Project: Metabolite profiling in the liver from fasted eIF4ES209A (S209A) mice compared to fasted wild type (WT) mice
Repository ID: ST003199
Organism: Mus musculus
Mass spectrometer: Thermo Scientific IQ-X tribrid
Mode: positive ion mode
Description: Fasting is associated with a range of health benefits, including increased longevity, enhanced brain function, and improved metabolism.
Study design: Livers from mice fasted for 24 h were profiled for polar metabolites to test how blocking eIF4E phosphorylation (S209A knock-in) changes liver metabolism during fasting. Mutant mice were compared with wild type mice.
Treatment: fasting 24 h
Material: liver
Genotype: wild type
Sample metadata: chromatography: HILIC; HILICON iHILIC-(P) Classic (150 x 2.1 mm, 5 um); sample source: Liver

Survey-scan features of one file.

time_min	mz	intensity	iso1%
8.05	905.053	5.0e4	-
8.05	905.625	2.9e4	-
8.05	150.076	2.8e4	-
8.08	275.053	2.6e5	-
8.08	399.130	1.8e5	-
8.08	428.180	1.0e5	26
8.08	184.089	9.7e4	-
8.08	227.114	8.5e4	-
8.08	264.108	6.2e4	29
8.08	301.127	5.9e4	-
8.08	291.119	5.5e4	-
8.08	339.109	4.7e4	-
8.08	85.346	4.6e4	-
8.08	172.072	4.2e4	-
8.08	436.139	4.1e4	-
8.08	323.182	3.6e4	-
8.08	274.104	3.0e4	-
8.08	85.348	3.0e4	-
8.08	940.211	2.6e4	-
8.10	262.051	3.4e5	-
8.10	120.102	3.1e5	-
8.10	126.091	2.6e5	7
8.10	230.186	2.4e5	13
8.10	185.071	1.7e5	-
8.10	86.096	1.3e5	-
8.10	125.000	1.1e5	-
8.10	102.091	1.1e5	-
8.10	184.732	4.9e4	-
8.10	412.114	4.6e4	-
8.10	790.102	4.6e4	-
8.10	200.650	4.3e4	-
8.10	183.419	4.2e4	-
8.13	252.108	4.2e5	8
8.13	531.137	1.6e5	15
8.13	345.106	5.9e4	-
8.13	184.050	4.3e4	-
8.13	184.100	4.0e4	-
8.13	491.157	3.6e4	-
8.13	344.134	2.5e4	-
8.16	306.130	3.1e5	12
8.16	234.097	1.2e5	-
8.16	97.991	4.0e4	-
8.16	185.129	3.9e4	-
8.16	142.086	3.6e4	-
8.16	186.053	2.8e4	-
8.16	367.166	2.6e4	-
8.16	513.139	2.6e4	-
8.18	161.129	2.5e5	-
8.18	222.029	2.1e5	-
8.18	250.051	2.0e5	-
8.18	164.092	1.2e5	-
8.18	230.066	1.1e5	-
8.18	156.066	9.1e4	-
8.18	219.098	6.4e4	-
8.18	229.082	4.3e4	-
8.18	376.146	4.2e4	-
8.18	811.747	3.2e4	107
8.21	184.062	3.0e5	8
8.21	242.064	1.5e5	-
8.21	384.116	9.0e4	-
8.21	246.097	8.6e4	-
8.21	631.003	7.7e4	117
8.21	246.156	7.5e4	-
8.21	258.038	5.6e4	-
8.21	138.066	5.2e4	-
8.21	939.924	3.7e4	-
8.21	158.093	3.6e4	-
8.21	609.063	3.2e4	63
8.23	158.045	2.9e5	-
8.23	198.037	2.6e5	-
8.23	113.071	1.6e5	-
8.23	374.145	1.2e5	-
8.23	115.087	1.0e5	-
8.23	177.100	6.0e4	-
8.23	70.065	4.8e4	-
8.23	112.039	4.5e4	-
8.23	114.055	4.3e4	-
8.23	140.034	4.1e4	-
8.23	167.093	3.4e4	-
8.23	133.097	3.1e4	-
8.23	318.101	2.9e4	-
8.23	141.066	2.6e4	-
8.26	120.066	2.8e5	-
8.26	145.061	5.4e4	-
8.26	163.116	3.1e4	-
8.26	471.183	2.8e4	-
8.29	345.035	3.9e5	-
8.29	195.003	3.6e5	-
8.29	347.157	1.8e5	13
8.29	339.177	1.7e5	14
8.29	367.017	1.0e5	-
8.29	247.129	8.2e4	-
8.29	229.088	4.7e4	-
8.29	822.560	3.8e4	-
8.29	298.036	3.1e4	-
8.29	500.236	3.0e4	-
8.29	470.047	2.7e4	-
8.29	310.133	2.5e4	-
8.31	408.235	1.8e5	20
8.31	218.150	1.7e5	-
8.31	188.055	1.1e5	-
8.31	302.064	8.4e4	-
8.31	142.050	7.0e4	-
8.31	519.039	6.6e4	-
8.31	270.098	6.4e4	-
8.31	288.119	4.2e4	-
8.31	939.781	4.0e4	-
8.31	206.079	3.9e4	-
8.31	562.095	3.1e4	-
8.31	407.165	2.9e4	-
8.34	276.119	4.0e5	11
8.34	758.569	5.2e4	-
8.34	292.140	3.7e4	-
8.34	293.098	3.5e4	-
8.34	98.096	3.1e4	-
8.34	807.573	3.0e4	-
8.34	187.019	2.7e4	-
8.36	384.133	2.2e5	14
8.36	351.213	1.8e5	17
8.36	213.016	1.7e5	-
8.36	671.061	8.0e4	-
8.36	255.065	7.7e4	-
8.36	336.140	7.3e4	-
8.36	347.026	6.0e4	-
8.36	238.092	5.7e4	-
8.36	313.116	5.4e4	-
8.36	452.134	5.2e4	-
8.36	482.199	4.2e4	-
8.36	151.087	4.1e4	-
8.36	431.130	3.7e4	-
8.36	304.151	3.6e4	-
8.36	234.088	2.6e4	-
8.36	308.070	2.5e4	-
8.36	246.080	2.4e4	-
8.39	249.064	3.8e5	12
8.39	227.066	4.6e4	-
8.39	342.070	3.6e4	-
8.41	134.081	3.0e5	-
8.41	560.080	2.0e5	-
8.41	191.066	1.4e5	-
8.41	332.157	1.2e5	-
8.41	260.053	1.0e5	-
8.41	813.151	9.5e4	-
8.41	192.033	8.5e4	-
8.41	212.080	4.1e4	-
8.41	705.198	2.9e4	-
8.41	165.066	2.9e4	-
8.41	270.148	2.7e4	-
8.41	305.146	2.7e4	-
8.44	112.051	2.6e5	-
8.44	378.072	1.2e5	-
8.44	519.179	8.1e4	-
8.44	360.130	7.9e4	-
8.44	339.071	6.9e4	-
8.44	245.061	6.3e4	-
8.44	360.061	5.5e4	-
8.44	759.573	3.1e4	-
8.44	116.053	2.7e4	-
8.44	187.071	2.6e4	-
8.44	178.144	2.6e4	-
8.47	411.104	1.1e5	-
8.47	320.218	1.0e5	-
8.47	420.164	8.5e4	-
8.47	241.049	5.8e4	-
8.47	428.177	5.7e4	-
8.47	932.125	3.6e4	-
8.47	89.115	2.5e4	-
8.47	154.086	2.5e4	-
8.49	284.053	1.3e5	-
8.52	144.066	3.5e5	-
8.52	168.066	3.4e5	-
8.52	262.104	2.4e5	-
8.52	405.010	2.1e5	-
8.52	324.129	1.7e5	17
8.52	172.072	1.6e5	-
8.52	182.058	1.5e5	-
8.52	126.055	1.4e5	-
8.52	96.044	9.6e4	-
8.52	323.109	8.6e4	-
8.52	422.037	8.3e4	-
8.52	308.083	5.0e4	-
8.52	320.135	4.8e4	-
8.52	282.119	4.1e4	-
8.52	127.039	3.7e4	-
8.52	296.098	3.5e4	-
8.52	306.119	3.1e4	-
8.54	630.071	1.0e5	-
8.54	450.128	7.6e4	-
8.54	235.093	7.3e4	-
8.54	342.140	4.3e4	-
8.54	625.116	3.7e4	-
8.54	201.111	3.5e4	-
8.54	349.136	3.0e4	-
8.54	629.137	2.8e4	-
8.54	223.093	2.8e4	-
8.57	353.113	3.2e5	-
8.57	238.075	2.0e5	-
8.57	180.087	9.7e4	-
8.57	291.119	4.9e4	-
8.57	272.089	2.8e4	-
8.57	178.134	2.7e4	-
8.57	527.077	2.7e4	-
8.57	280.103	2.5e4	-
8.57	196.591	2.4e4	-
8.60	277.140	3.8e5	11
8.60	399.145	3.7e5	16
8.60	384.133	2.7e5	17
8.60	220.064	1.7e5	-
8.60	132.138	9.7e4	-
8.60	205.104	4.7e4	-
8.60	330.204	4.4e4	-
8.60	333.169	3.6e4	-
8.60	250.094	3.4e4	-
8.60	423.184	3.2e4	-
8.60	214.107	3.2e4	-
8.60	104.072	2.7e4	-
8.62	114.066	1.9e5	-
8.62	298.097	1.3e5	13
8.62	322.067	8.8e4	-
8.62	292.114	7.4e4	-
8.62	264.108	4.9e4	-
8.62	123.058	3.5e4	-
8.62	394.129	3.2e4	-
8.62	615.155	3.0e4	-
8.62	407.089	2.9e4	-
8.62	354.124	2.5e4	-
8.65	282.101	3.1e4	-
8.65	277.097	2.7e4	-
8.65	312.134	2.6e4	-
8.67	993.224	1.6e5	43
8.67	367.136	1.3e5	-
8.67	497.117	8.8e4	37
8.67	748.299	3.7e4	-
8.67	221.077	3.3e4	-
8.67	262.151	2.6e4	-
8.70	490.074	3.1e5	13
8.70	200.055	2.5e5	-
8.70	236.077	1.6e5	-
8.70	697.102	1.5e5	22
8.70	374.130	1.4e5	-
8.70	233.067	7.9e4	-
8.70	182.045	7.7e4	-
8.70	371.037	7.2e4	-
8.70	154.050	2.7e4	-
8.70	138.043	2.6e4	-
8.70	379.086	2.5e4	-
8.73	569.056	1.9e5	14
8.73	283.046	1.7e5	-
8.73	776.084	1.1e5	34
8.73	639.125	9.1e4	-
8.73	123.964	4.8e4	-
8.73	203.007	4.0e4	-
8.73	645.960	2.8e4	-
8.75	98.984	9.9e4	-
8.75	118.123	8.7e4	-
8.75	283.601	8.1e4	30
8.75	855.066	5.7e4	30
8.75	359.104	4.7e4	-
8.75	566.195	4.1e4	-
8.75	234.145	3.4e4	-
8.75	476.093	3.4e4	-
8.75	360.111	2.9e4	-
8.75	428.072	2.7e4	-
8.78	164.008	8.7e4	-
8.78	450.019	8.0e4	-
8.78	351.123	4.2e4	-
8.78	408.210	4.1e4	-
8.78	233.042	2.7e4	-
8.80	263.124	1.2e5	-
8.80	561.198	9.5e4	25
8.80	121.966	9.3e4	-
8.80	380.204	4.6e4	-
8.80	357.056	2.9e4	-
8.83	176.165	3.0e5	10
8.83	126.103	1.8e5	7
8.83	304.080	7.2e4	-
8.83	193.134	2.9e4	-
8.88	232.141	6.8e4	-
8.88	293.114	5.4e4	-
8.91	305.146	2.3e5	-
8.91	424.133	3.4e4	-
8.91	445.149	2.4e4	-
8.94	330.073	7.2e4	-
8.94	290.135	6.6e4	-
8.94	278.081	3.0e4	-
8.96	109.028	1.4e5	-
8.96	338.077	1.1e5	-
8.96	367.135	1.1e5	-
8.96	223.075	1.0e5	-
8.96	324.129	7.7e4	-
8.96	283.019	6.0e4	-
8.96	243.027	5.0e4	-
8.96	166.072	3.2e4	-
8.96	562.155	2.8e4	-
9.02	813.874	4.0e4	-
9.04	191.066	1.1e5	-
9.04	99.055	9.2e4	-
9.04	814.147	8.9e4	-
9.04	814.056	8.7e4	-
9.04	285.121	8.0e4	-
9.04	318.203	7.6e4	-
9.04	127.073	5.2e4	-
9.04	139.050	3.6e4	-
9.07	338.145	4.1e5	8
9.07	318.130	4.0e5	-
9.07	276.156	4.0e5	13
9.07	226.180	3.8e5	16
9.07	559.158	3.6e5	28
9.07	389.133	3.6e5	-
9.07	95.060	3.5e5	-
9.07	234.077	3.1e5	10
9.07	190.108	3.1e5	9
9.07	258.110	2.9e5	-
9.07	112.087	2.4e5	-
9.07	207.124	2.1e5	-
9.07	128.071	1.8e5	-
9.07	219.134	1.7e5	-
9.07	346.042	1.6e5	-
9.07	895.561	1.5e5	-
9.07	239.139	1.5e5	-
9.07	125.071	1.4e5	-
9.07	169.134	1.4e5	-
9.07	185.627	1.3e5	-
9.07	212.165	1.3e5	-
9.07	400.245	1.3e5	-
9.07	198.124	1.3e5	-
9.07	194.154	1.3e5	-
9.07	310.202	1.2e5	-
9.07	250.051	1.2e5	-
9.07	353.135	1.1e5	-
9.07	74.060	1.1e5	-
9.07	250.119	1.1e5	-
9.07	111.092	1.1e5	-
9.07	310.096	1.1e5	-
9.07	83.085	1.0e5	-
9.07	813.965	1.0e5	-
9.07	257.150	9.9e4	-
9.07	105.074	9.9e4	-
9.07	814.239	9.2e4	-
9.07	233.915	9.1e4	-
9.07	895.361	9.1e4	-
9.07	383.218	8.9e4	-
9.07	333.169	8.8e4	-
9.07	279.093	8.3e4	-
9.07	170.092	8.2e4	-
9.07	226.144	8.2e4	-
9.07	309.166	8.2e4	-
9.07	144.102	8.0e4	-
9.07	194.118	7.9e4	-
9.07	126.066	7.9e4	-
9.07	103.956	7.6e4	-
9.07	76.076	7.6e4	-
9.07	215.094	7.6e4	-
9.07	469.050	7.3e4	-
9.07	158.154	7.3e4	-
9.07	423.184	7.2e4	-
9.07	113.107	7.2e4	-
9.07	806.568	7.1e4	40
9.07	353.220	7.1e4	-
9.07	895.261	7.0e4	-
9.07	289.177	6.9e4	-
9.07	241.155	6.9e4	-
9.07	758.569	6.9e4	-
9.07	213.124	6.9e4	-
9.07	519.179	6.9e4	-
9.07	186.124	6.9e4	-
9.07	348.111	6.7e4	-
9.07	109.076	6.6e4	-
9.07	149.023	6.6e4	-
9.07	228.134	6.6e4	-
9.07	131.118	6.4e4	-
9.07	84.081	6.2e4	-
9.07	158.096	6.2e4	-
9.07	370.247	6.1e4	-
9.07	288.193	6.1e4	-
9.07	127.050	6.0e4	-
9.07	288.254	5.9e4	-
9.07	313.176	5.9e4	-
9.07	187.108	5.6e4	-
9.07	235.913	5.5e4	-
9.07	279.159	5.4e4	-
9.07	895.461	5.3e4	-
9.07	114.091	5.2e4	-
9.07	89.071	5.1e4	-
9.07	785.192	5.1e4	-
9.07	325.212	5.0e4	-
9.07	163.133	5.0e4	-
9.07	372.320	4.8e4	-
9.07	323.197	4.8e4	-
9.07	814.330	4.7e4	-
9.07	94.065	4.7e4	-
9.07	231.124	4.6e4	-
9.07	332.186	4.6e4	-
9.07	231.134	4.4e4	-
9.07	147.113	4.4e4	-
9.07	198.209	4.4e4	-
9.07	169.097	4.3e4	-
9.07	231.144	4.2e4	-
9.07	200.128	4.2e4	-
9.07	110.060	4.1e4	-
